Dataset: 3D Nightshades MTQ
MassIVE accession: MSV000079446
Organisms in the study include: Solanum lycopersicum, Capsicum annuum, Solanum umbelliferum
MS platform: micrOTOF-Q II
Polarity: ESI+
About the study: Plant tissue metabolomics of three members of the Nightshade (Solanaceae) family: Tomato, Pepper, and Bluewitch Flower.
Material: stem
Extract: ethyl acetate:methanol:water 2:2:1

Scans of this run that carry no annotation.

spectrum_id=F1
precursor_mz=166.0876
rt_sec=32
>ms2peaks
[91.0526,170]|[93.0678,83]|
[103.0526,828]|[104.0588,135]|
[120.0817,1000]|[121.0852,127]

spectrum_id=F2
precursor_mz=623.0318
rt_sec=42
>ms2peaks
[269.9388,117]|[289.9442,119]|
[393.9699,245]|[415.9754,180]|
[455.9883,263]|[475.9934,184]|
[477.9878,348]|[540.0058,1000]|
[558.0162,359]|[623.0314,678]

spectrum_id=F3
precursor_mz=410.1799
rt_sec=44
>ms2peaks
[91.0533,94]|[93.0701,151]|
[110.0959,92]|[121.0283,48]|
[163.0776,40]|[248.1293,422]|
[257.0994,40]|[333.2539,71]|
[334.2713,39]|[410.1804,1000]

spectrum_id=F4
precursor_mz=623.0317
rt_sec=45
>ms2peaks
[331.9561,168]|[393.9712,303]|
[413.9768,196]|[415.9723,161]|
[455.9866,168]|[475.9946,251]|
[477.9869,326]|[540.0049,1000]|
[558.0154,340]|[623.0299,768]

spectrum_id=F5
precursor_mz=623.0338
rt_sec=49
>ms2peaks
[331.9557,166]|[393.9696,199]|
[413.9755,142]|[415.9731,185]|
[455.9860,176]|[475.9932,205]|
[477.9904,326]|[540.0062,1000]|
[558.0170,275]|[623.0306,704]

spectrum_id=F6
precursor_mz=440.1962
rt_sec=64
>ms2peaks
[93.0681,139]|[110.0969,103]|
[147.0462,42]|[151.0412,160]|
[213.0679,41]|[265.1549,46]|
[277.1676,84]|[278.1406,866]|
[279.1429,236]|[440.1916,1000]

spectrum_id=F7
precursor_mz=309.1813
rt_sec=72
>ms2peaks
[91.0509,25]|[93.0684,67]|
[106.0509,24]|[110.0950,44]|
[124.1144,147]|[181.0497,64]|
[192.0803,27]|[207.0588,44]|
[252.1361,25]|[309.1813,1000]

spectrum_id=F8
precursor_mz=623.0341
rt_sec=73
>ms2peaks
[331.9545,210]|[393.9721,232]|
[413.9756,145]|[415.9685,174]|
[455.9882,214]|[475.9956,191]|
[477.9886,415]|[540.0052,1000]|
[558.0157,290]|[623.0317,853]

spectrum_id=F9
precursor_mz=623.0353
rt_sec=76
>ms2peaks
[289.9457,163]|[331.9558,281]|
[393.9708,177]|[413.9769,183]|
[455.9859,206]|[475.9926,278]|
[477.9891,347]|[540.0047,1000]|
[558.0160,346]|[623.0312,718]

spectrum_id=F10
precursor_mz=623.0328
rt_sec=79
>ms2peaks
[264.1245,141]|[331.9536,155]|
[393.9704,259]|[413.9772,144]|
[455.9874,145]|[475.9939,216]|
[477.9889,351]|[540.0052,1000]|
[558.0165,328]|[623.0315,737]

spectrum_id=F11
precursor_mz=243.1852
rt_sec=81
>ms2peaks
[91.0512,172]|[95.0833,108]|
[98.0604,118]|[102.0919,1000]|
[103.0953,89]|[112.0277,77]|
[120.0801,133]|[121.0919,73]|
[123.1175,311]|[154.0729,172]

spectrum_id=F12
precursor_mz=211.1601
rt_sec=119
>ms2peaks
[91.0533,370]|[93.0689,470]|
[94.0698,51]|[95.0807,41]|
[108.0818,33]|[124.1128,1000]|
[125.1147,99]|[211.1577,107]

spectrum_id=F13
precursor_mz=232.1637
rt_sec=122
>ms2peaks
[93.0709,172]|[94.0705,157]|
[107.0721,170]|[109.0979,172]|
[122.0912,122]|[124.1125,1000]|
[125.1149,188]|[137.0988,132]|
[140.1062,528]|[141.1109,203]

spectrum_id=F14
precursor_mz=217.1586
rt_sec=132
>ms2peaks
[91.0537,494]|[92.0560,56]|
[93.0687,501]|[96.0781,54]|
[107.0854,115]|[110.0961,119]|
[124.1131,1000]|[125.1177,102]|
[135.0848,52]|[140.1083,233]

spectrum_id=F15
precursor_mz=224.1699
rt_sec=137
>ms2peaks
[91.0526,271]|[93.0692,443]|
[94.0679,49]|[95.0819,56]|
[96.0810,43]|[124.1130,1000]|
[125.1150,81]|[140.1071,157]

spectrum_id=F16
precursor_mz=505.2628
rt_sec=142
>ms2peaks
[137.0606,1000]|[175.0765,347]|
[251.1104,449]|[259.0768,240]|
[279.1038,445]|[280.1045,309]|
[291.1046,375]|[292.1061,246]|
[311.1331,572]|[323.1291,443]

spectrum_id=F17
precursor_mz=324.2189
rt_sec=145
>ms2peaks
[91.0533,124]|[93.0697,116]|
[109.0964,56]|[124.1130,628]|
[125.1171,113]|[129.1027,61]|
[140.1027,64]|[263.1068,54]|
[322.2030,163]|[324.2211,1000]

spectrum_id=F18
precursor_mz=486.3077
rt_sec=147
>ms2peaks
[93.0682,225]|[96.0807,113]|
[124.1128,389]|[125.1137,65]|
[308.1826,94]|[324.2491,408]|
[482.2153,95]|[483.2207,347]|
[484.2250,410]|[486.3021,1000]

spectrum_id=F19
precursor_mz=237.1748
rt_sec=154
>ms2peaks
[91.0541,173]|[92.0557,44]|
[93.0691,350]|[95.0723,62]|
[96.0813,80]|[124.1134,1000]|
[125.1194,67]|[140.1086,198]|
[141.1142,33]|[237.1757,99]

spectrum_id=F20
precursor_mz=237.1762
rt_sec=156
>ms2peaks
[91.0542,181]|[93.0686,312]|
[94.0697,67]|[95.0827,163]|
[96.0812,65]|[107.0843,30]|
[124.1133,1000]|[125.1140,148]|
[140.1073,114]|[237.1749,417]

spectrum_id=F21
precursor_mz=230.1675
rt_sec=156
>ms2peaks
[91.0532,274]|[92.0512,107]|
[93.0678,874]|[94.0705,147]|
[110.0984,201]|[124.1129,1000]|
[125.1167,259]|[142.1275,150]|
[145.0992,152]|[230.1643,237]

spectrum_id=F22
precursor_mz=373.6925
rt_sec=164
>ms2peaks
[93.0702,352]|[124.1127,1000]|
[125.1176,190]|[142.1238,791]|
[238.1470,379]|[239.1517,129]|
[287.0340,293]|[289.0530,462]|
[301.0741,250]|[320.2229,126]

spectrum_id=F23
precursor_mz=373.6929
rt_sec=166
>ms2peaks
[96.0797,209]|[124.1130,1000]|
[142.1220,735]|[143.1252,148]|
[238.1475,309]|[243.0508,104]|
[287.0402,260]|[289.0560,306]|
[290.0581,105]|[373.6962,175]

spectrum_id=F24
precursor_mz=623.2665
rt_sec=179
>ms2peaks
[351.9615,138]|[393.9728,247]|
[413.9796,163]|[415.9742,142]|
[455.9918,247]|[475.9931,240]|
[477.9896,418]|[540.0057,1000]|
[541.0157,133]|[558.0182,298]

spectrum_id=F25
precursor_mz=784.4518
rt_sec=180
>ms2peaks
[124.1125,849]|[142.1227,297]|
[238.1448,173]|[442.3290,1000]|
[443.3328,243]|[444.3466,541]|
[445.3481,129]|[460.3412,540]|
[461.3422,207]|[784.4440,562]

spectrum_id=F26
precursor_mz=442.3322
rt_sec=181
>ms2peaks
[93.0692,184]|[124.1132,381]|
[125.1198,45]|[142.1268,155]|
[143.1274,54]|[223.1650,50]|
[238.1494,63]|[348.1239,45]|
[408.2265,45]|[442.3321,1000]

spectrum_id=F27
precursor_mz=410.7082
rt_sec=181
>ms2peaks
[96.0819,143]|[110.0930,166]|
[124.1115,563]|[125.1121,175]|
[140.1207,91]|[145.0296,445]|
[177.0581,1000]|[227.0840,183]|
[247.0801,89]|[324.2126,104]

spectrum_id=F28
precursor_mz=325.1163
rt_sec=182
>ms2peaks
[91.0526,227]|[93.0648,180]|
[124.1098,1000]|[125.1179,158]|
[238.1803,460]|[280.2281,527]|
[281.2283,158]|[308.2585,258]|
[310.2435,598]|[322.2738,167]

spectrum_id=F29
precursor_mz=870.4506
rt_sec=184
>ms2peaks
[96.0807,69]|[124.1136,544]|
[142.1241,157]|[238.1454,124]|
[442.3329,1000]|[443.3344,255]|
[444.3454,181]|[460.3416,201]|
[461.3441,73]|[870.4514,78]

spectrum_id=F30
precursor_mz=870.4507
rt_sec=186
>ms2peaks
[124.1134,431]|[142.1234,133]|
[238.1455,82]|[374.2694,61]|
[442.3319,1000]|[443.3347,273]|
[444.3461,209]|[460.3422,245]|
[461.3465,77]|[870.4504,127]

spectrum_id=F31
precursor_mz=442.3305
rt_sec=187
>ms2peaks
[93.0632,33]|[110.0998,40]|
[124.1131,89]|[142.1228,143]|
[146.0992,27]|[213.1518,39]|
[238.1434,62]|[296.1120,33]|
[420.7505,28]|[442.3289,1000]

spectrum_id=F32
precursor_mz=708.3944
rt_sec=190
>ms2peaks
[96.0515,115]|[124.0762,1000]|
[125.0789,119]|[223.0945,53]|
[442.2000,963]|[443.2036,365]|
[444.2137,286]|[445.2205,69]|
[460.2061,151]|[461.2131,57]

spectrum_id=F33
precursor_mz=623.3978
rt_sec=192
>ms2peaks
[124.0762,417]|[142.0825,187]|
[238.0755,118]|[442.2012,232]|
[443.2042,84]|[444.2159,333]|
[445.2188,80]|[460.2043,160]|
[539.8456,181]|[621.8475,1000]

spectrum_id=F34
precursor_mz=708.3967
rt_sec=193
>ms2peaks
[96.0520,107]|[124.0765,666]|
[125.0818,78]|[223.0937,202]|
[224.0979,77]|[442.2024,1000]|
[443.2041,310]|[444.2149,295]|
[445.2184,76]|[460.2070,140]

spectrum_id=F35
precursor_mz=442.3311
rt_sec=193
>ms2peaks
[93.0445,169]|[124.0742,1000]|
[125.0788,244]|[127.9958,237]|
[142.0806,556]|[145.0184,281]|
[149.0096,219]|[185.0799,169]|
[239.0844,188]|[440.2045,313]

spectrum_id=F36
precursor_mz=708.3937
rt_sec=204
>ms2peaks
[96.0822,153]|[124.1126,1000]|
[125.1147,148]|[142.1217,107]|
[372.2896,360]|[373.2975,91]|
[374.2707,330]|[375.2743,105]|
[442.3333,463]|[444.3463,333]

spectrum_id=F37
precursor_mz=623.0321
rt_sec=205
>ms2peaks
[289.9512,158]|[331.9535,229]|
[393.9712,376]|[413.9793,159]|
[455.9853,282]|[475.9925,214]|
[477.9888,348]|[540.0074,1000]|
[558.0145,315]|[623.0315,794]

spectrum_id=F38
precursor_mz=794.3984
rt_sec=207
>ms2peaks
[124.1128,439]|[125.1130,86]|
[142.1248,98]|[238.1472,166]|
[442.3297,1000]|[443.3327,402]|
[444.3439,285]|[445.3466,107]|
[460.3454,70]|[794.3901,199]

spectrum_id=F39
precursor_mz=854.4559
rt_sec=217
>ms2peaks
[96.0821,121]|[124.1123,684]|
[358.2761,139]|[426.3361,1000]|
[427.3389,296]|[428.3530,217]|
[429.3544,72]|[444.3448,179]|
[445.3509,89]|[854.4520,82]

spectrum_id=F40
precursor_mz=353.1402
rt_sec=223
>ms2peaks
[91.0543,153]|[108.0133,78]|
[183.0344,112]|[185.0534,189]|
[207.0648,90]|[261.0872,120]|
[262.0913,1000]|[263.0988,159]|
[294.0833,273]|[295.0774,63]

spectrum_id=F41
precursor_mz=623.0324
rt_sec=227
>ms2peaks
[289.9500,140]|[331.9590,196]|
[393.9724,333]|[413.9764,155]|
[455.9860,227]|[475.9920,204]|
[477.9895,432]|[540.0069,1000]|
[558.0178,347]|[623.0336,856]

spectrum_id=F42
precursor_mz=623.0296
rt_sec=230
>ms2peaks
[289.9443,153]|[331.9537,202]|
[393.9729,236]|[413.9802,141]|
[455.9865,258]|[475.9937,218]|
[477.9870,324]|[540.0044,1000]|
[558.0180,365]|[623.0318,766]

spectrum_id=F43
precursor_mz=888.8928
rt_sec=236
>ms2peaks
[129.0542,166]|[279.0439,134]|
[321.0487,121]|[389.0415,199]|
[407.0513,210]|[429.2740,160]|
[451.1077,155]|[467.0716,1000]|
[468.0708,233]|[712.3362,124]

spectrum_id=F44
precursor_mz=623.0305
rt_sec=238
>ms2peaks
[269.9414,154]|[331.9567,214]|
[351.9643,155]|[393.9742,248]|
[455.9896,230]|[475.9940,243]|
[477.9885,495]|[540.0074,1000]|
[558.0200,344]|[623.0322,959]

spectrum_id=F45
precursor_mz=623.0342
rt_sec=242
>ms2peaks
[331.9570,194]|[393.9735,346]|
[413.9816,156]|[415.9712,164]|
[455.9892,252]|[475.9962,164]|
[477.9881,322]|[540.0059,974]|
[558.0151,444]|[623.0311,1000]

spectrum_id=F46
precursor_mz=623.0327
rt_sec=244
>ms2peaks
[289.9478,135]|[393.9747,230]|
[413.9788,138]|[455.9854,213]|
[475.9928,185]|[477.9890,351]|
[540.0064,1000]|[541.0074,116]|
[558.0157,250]|[623.0333,755]

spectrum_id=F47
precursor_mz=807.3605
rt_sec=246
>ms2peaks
[107.0861,273]|[133.0954,286]|
[244.9986,336]|[271.2380,591]|
[287.0379,318]|[289.0526,1000]|
[541.2899,361]|[541.7906,506]|
[571.0775,296]|[788.3610,266]

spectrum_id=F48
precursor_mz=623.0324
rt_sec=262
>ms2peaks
[331.9519,240]|[393.9671,317]|
[413.9767,186]|[415.9762,200]|
[455.9920,267]|[475.9962,236]|
[477.9857,490]|[540.0072,1000]|
[558.0159,357]|[623.0339,913]

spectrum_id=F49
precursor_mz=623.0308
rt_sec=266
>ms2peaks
[289.9441,151]|[331.9552,166]|
[351.9648,143]|[393.9721,226]|
[455.9894,193]|[475.9903,151]|
[477.9893,330]|[540.0035,1000]|
[558.0160,339]|[623.0302,802]

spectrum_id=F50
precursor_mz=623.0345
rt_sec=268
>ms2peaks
[331.9605,170]|[351.9651,156]|
[393.9707,335]|[413.9768,170]|
[455.9925,128]|[475.9955,143]|
[477.9860,396]|[540.0042,1000]|
[558.0190,264]|[623.0320,823]

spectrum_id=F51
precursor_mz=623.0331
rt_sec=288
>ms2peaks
[269.9420,155]|[331.9552,172]|
[393.9738,163]|[413.9828,175]|
[455.9878,209]|[475.9973,202]|
[477.9889,323]|[540.0066,1000]|
[558.0184,315]|[623.0322,894]

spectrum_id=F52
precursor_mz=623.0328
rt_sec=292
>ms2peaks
[289.9466,120]|[331.9549,157]|
[393.9727,226]|[413.9782,163]|
[455.9871,157]|[475.9938,191]|
[477.9891,347]|[540.0032,1000]|
[558.0162,350]|[623.0326,752]

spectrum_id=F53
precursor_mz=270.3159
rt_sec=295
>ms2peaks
[156.1716,33]|[158.1938,128]|
[270.3178,1000]

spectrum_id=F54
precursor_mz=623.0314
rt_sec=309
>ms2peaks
[289.9477,171]|[331.9551,256]|
[393.9710,296]|[415.9735,187]|
[455.9869,219]|[475.9935,198]|
[477.9882,392]|[540.0072,1000]|
[558.0152,264]|[623.0336,802]

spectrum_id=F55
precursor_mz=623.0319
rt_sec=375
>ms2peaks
[331.9593,189]|[393.9702,237]|
[415.9722,190]|[455.9900,197]|
[475.9984,134]|[477.9893,371]|
[540.0057,1000]|[541.0082,171]|
[558.0137,283]|[623.0313,756]

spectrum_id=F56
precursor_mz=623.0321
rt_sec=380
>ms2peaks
[269.9407,176]|[331.9558,263]|
[393.9695,262]|[415.9726,186]|
[455.9854,180]|[475.9946,221]|
[477.9875,472]|[540.0047,1000]|
[558.0161,367]|[623.0293,918]

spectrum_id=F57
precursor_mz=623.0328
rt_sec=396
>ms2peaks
[289.9458,177]|[393.9734,310]|
[413.9778,149]|[455.9921,249]|
[475.9987,230]|[477.9912,551]|
[478.9845,137]|[540.0088,1000]|
[558.0193,322]|[623.0353,785]

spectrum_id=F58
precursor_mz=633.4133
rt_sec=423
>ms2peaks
[95.0788,127]|[112.9995,150]|
[119.0806,101]|[135.1185,179]|
[137.1400,103]|[259.1945,179]|
[263.2357,207]|[337.2787,131]|
[521.4150,1000]|[522.4231,394]

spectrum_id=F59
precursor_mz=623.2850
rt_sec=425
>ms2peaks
[393.9757,398]|[455.9854,280]|
[477.9891,395]|[531.2349,355]|
[535.2343,289]|[540.0057,853]|
[545.2540,380]|[549.2469,300]|
[591.2589,617]|[623.2834,1000]

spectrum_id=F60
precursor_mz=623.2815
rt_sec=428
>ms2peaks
[561.5908,135]|[562.5939,59]|
[593.6362,54]|[621.6489,1000]
